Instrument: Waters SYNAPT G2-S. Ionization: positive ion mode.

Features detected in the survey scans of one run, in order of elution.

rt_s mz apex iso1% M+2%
241 232.154 2.3e4 11 -
246 242.100 7.0e4 10 -
246 220.118 2.9e4 - -
246 550.125 2.6e4 21 -
246 202.107 1.2e4 - -
246 264.081 1.1e4 - -
246 184.097 8.8e3 - -
250 404.160 2.7e5 18 -
250 382.178 1.1e5 18 4
250 334.185 9.6e4 - -
250 338.189 5.8e4 18 -
250 420.134 3.6e4 19 -
250 317.092 1.4e4 - -
250 185.098 1.3e4 - -
250 186.106 1.1e4 - -
255 217.104 2.9e4 - -
255 173.129 8.2e3 - -
258 368.093 6.1e4 - -
258 252.072 4.4e4 - -
258 390.075 3.0e4 - -
258 239.051 2.0e4 - -
258 191.049 1.4e4 - -
263 188.071 7.9e5 10 -
263 146.060 4.1e5 - -
263 144.081 1.2e5 - -
263 118.065 1.1e5 - -
263 170.060 5.0e4 - -
263 786.161 4.4e4 32 7
263 227.079 3.8e4 - -
263 249.061 3.5e4 - -
263 130.065 8.9e3 - -
263 243.044 8.9e3 - -
263 830.124 8.1e3 31 -
267 808.142 3.2e4 30 8
271 664.169 8.3e5 24 12
271 686.150 2.6e5 24 -
271 702.116 4.7e4 - -
271 437.151 4.2e4 - -
271 261.130 3.9e4 - -
271 708.132 3.8e4 - -
271 351.561 3.7e4 - -
271 283.600 3.7e4 28 -
271 717.080 3.2e4 70 -
271 439.100 2.6e4 22 5
271 348.069 2.3e4 14 -
271 130.050 1.9e4 - -
271 739.062 1.1e4 - -
271 275.086 9.9e3 - -
276 439.225 2.6e4 - -
279 593.307 9.5e3 - -
288 468.244 9.9e3 - -
296 304.174 1.4e5 - -
296 279.093 8.9e3 - -
300 675.773 4.2e4 74 -
300 664.782 3.4e4 77 -
300 410.567 2.3e4 - -
300 615.346 2.3e4 - -
300 687.771 1.8e4 64 -
300 207.112 1.6e4 - -
305 261.131 1.1e5 - -
305 261.144 1.6e4 - -
305 132.102 1.6e4 - -
305 246.169 1.3e4 - -
305 283.125 1.1e4 - -
305 244.117 8.7e3 - -
314 136.062 1.4e5 - -
322 305.157 3.7e4 - -
322 622.322 1.0e4 - -
326 279.685 1.6e4 - -
330 654.335 9.9e3 - -
335 295.093 1.6e4 - -
338 541.264 9.4e3 - -
343 246.170 2.2e4 - -
347 305.157 6.8e4 - -
356 786.161 2.6e4 31 -
356 439.100 1.8e4 20 -
356 348.069 1.8e4 14 -
356 808.142 1.3e4 34 -
356 511.265 1.2e4 - -
356 511.516 1.0e4 - -
356 136.062 1.0e4 - -
356 622.320 9.7e3 - -
359 678.286 9.1e3 20 -
364 435.204 1.0e4 - -
368 684.672 1.1e4 104 -
373 285.097 2.1e4 20 -
373 457.110 1.9e4 - -
373 479.092 1.0e4 - -
385 789.381 1.6e4 39 -
406 808.142 9.2e3 - -
411 377.144 9.0e4 19 -
411 399.126 5.4e4 19 -
411 790.380 1.3e4 - -
415 371.226 6.1e4 17 -
415 393.208 5.6e4 18 -
415 777.878 2.2e4 52 -
415 388.253 2.1e4 20 -
418 777.628 1.4e4 124 -
418 712.356 9.5e3 - -
418 712.213 8.2e3 - -
